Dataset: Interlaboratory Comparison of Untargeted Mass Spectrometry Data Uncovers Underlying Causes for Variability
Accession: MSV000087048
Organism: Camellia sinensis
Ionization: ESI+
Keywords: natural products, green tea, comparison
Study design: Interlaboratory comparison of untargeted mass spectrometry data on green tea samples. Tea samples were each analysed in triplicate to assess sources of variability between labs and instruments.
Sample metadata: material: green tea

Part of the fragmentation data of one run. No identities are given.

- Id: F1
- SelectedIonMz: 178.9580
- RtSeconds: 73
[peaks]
m/z 147.0470 intensidad 19
m/z 141.9598 intensidad 44
m/z 139.0013 intensidad 68
m/z 134.9563 intensidad 70
m/z 116.0063 intensidad 57
m/z 106.9994 intensidad 43
m/z 97.9945 intensidad 39
m/z 97.9695 intensidad 100
m/z 86.0049 intensidad 14
m/z 84.9598 intensidad 24

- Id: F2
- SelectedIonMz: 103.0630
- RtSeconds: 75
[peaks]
m/z 79.0529 intensidad 10
m/z 78.0441 intensidad 8
m/z 77.0387 intensidad 100

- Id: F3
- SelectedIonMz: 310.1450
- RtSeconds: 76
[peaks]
m/z 293.1232 intensidad 22
m/z 292.1184 intensidad 100
m/z 264.1235 intensidad 87
m/z 232.9148 intensidad 39
m/z 231.9212 intensidad 21
m/z 230.9171 intensidad 59
m/z 178.0868 intensidad 34
m/z 166.0875 intensidad 52
m/z 132.0815 intensidad 23
m/z 120.0820 intensidad 32

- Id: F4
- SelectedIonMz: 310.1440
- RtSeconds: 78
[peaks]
m/z 292.1181 intensidad 100
m/z 264.1334 intensidad 23
m/z 264.1215 intensidad 68
m/z 246.1100 intensidad 22
m/z 232.9144 intensidad 45
m/z 230.9180 intensidad 89
m/z 178.0874 intensidad 23
m/z 166.0873 intensidad 42
m/z 132.0817 intensidad 25
m/z 120.0808 intensidad 37

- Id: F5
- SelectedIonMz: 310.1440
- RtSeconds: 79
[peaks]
m/z 293.1223 intensidad 20
m/z 292.1183 intensidad 93
m/z 264.1232 intensidad 75
m/z 232.9166 intensidad 39
m/z 231.9159 intensidad 20
m/z 230.9168 intensidad 100
m/z 214.9455 intensidad 22
m/z 178.0870 intensidad 24
m/z 166.0864 intensidad 32
m/z 120.0810 intensidad 21

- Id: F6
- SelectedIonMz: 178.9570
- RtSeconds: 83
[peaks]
m/z 141.9580 intensidad 65
m/z 139.0020 intensidad 91
m/z 134.9562 intensidad 29
m/z 120.9930 intensidad 17
m/z 116.0055 intensidad 44
m/z 107.0012 intensidad 64
m/z 98.9612 intensidad 22
m/z 97.9957 intensidad 28
m/z 97.9691 intensidad 100
m/z 86.0037 intensidad 21

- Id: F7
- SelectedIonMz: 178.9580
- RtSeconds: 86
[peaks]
m/z 165.0175 intensidad 13
m/z 141.9602 intensidad 34
m/z 139.0013 intensidad 87
m/z 134.9568 intensidad 58
m/z 120.9883 intensidad 17
m/z 116.0061 intensidad 25
m/z 107.0003 intensidad 53
m/z 97.9958 intensidad 32
m/z 97.9694 intensidad 100
m/z 79.0213 intensidad 16

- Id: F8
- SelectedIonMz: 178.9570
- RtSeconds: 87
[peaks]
m/z 165.0179 intensidad 12
m/z 141.9597 intensidad 44
m/z 139.0018 intensidad 75
m/z 134.9577 intensidad 48
m/z 120.9898 intensidad 19
m/z 116.0058 intensidad 38
m/z 107.0014 intensidad 45
m/z 98.9614 intensidad 14
m/z 97.9915 intensidad 18
m/z 97.9685 intensidad 100

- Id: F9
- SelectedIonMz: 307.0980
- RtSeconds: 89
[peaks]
m/z 251.9937 intensidad 37
m/z 233.9813 intensidad 8
m/z 230.9165 intensidad 39
m/z 219.0196 intensidad 8
m/z 205.9893 intensidad 10
m/z 181.0513 intensidad 11
m/z 163.0378 intensidad 7
m/z 151.0402 intensidad 7
m/z 140.0432 intensidad 8
m/z 139.0397 intensidad 100

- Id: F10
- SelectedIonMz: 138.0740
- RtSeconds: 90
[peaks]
m/z 123.0445 intensidad 20
m/z 122.0593 intensidad 41
m/z 121.0304 intensidad 8
m/z 110.0720 intensidad 100
m/z 109.0399 intensidad 10
m/z 107.0006 intensidad 11
m/z 98.9615 intensidad 24
m/z 96.0562 intensidad 14
m/z 83.0608 intensidad 23
m/z 69.0455 intensidad 18

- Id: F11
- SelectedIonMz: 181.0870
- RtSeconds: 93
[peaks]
m/z 163.0618 intensidad 100
m/z 163.0386 intensidad 40
m/z 141.9594 intensidad 18
m/z 138.0671 intensidad 73
m/z 137.0831 intensidad 48
m/z 135.0680 intensidad 26
m/z 135.0442 intensidad 12
m/z 110.0716 intensidad 15
m/z 108.0559 intensidad 15
m/z 97.9692 intensidad 37

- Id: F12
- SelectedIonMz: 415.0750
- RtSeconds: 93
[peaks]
m/z 400.1342 intensidad 19
m/z 387.0395 intensidad 15
m/z 373.0172 intensidad 30
m/z 356.9679 intensidad 15
m/z 349.0280 intensidad 29
m/z 332.9711 intensidad 70
m/z 327.0844 intensidad 16
m/z 250.1090 intensidad 100
m/z 205.0480 intensidad 29
m/z 139.0406 intensidad 24
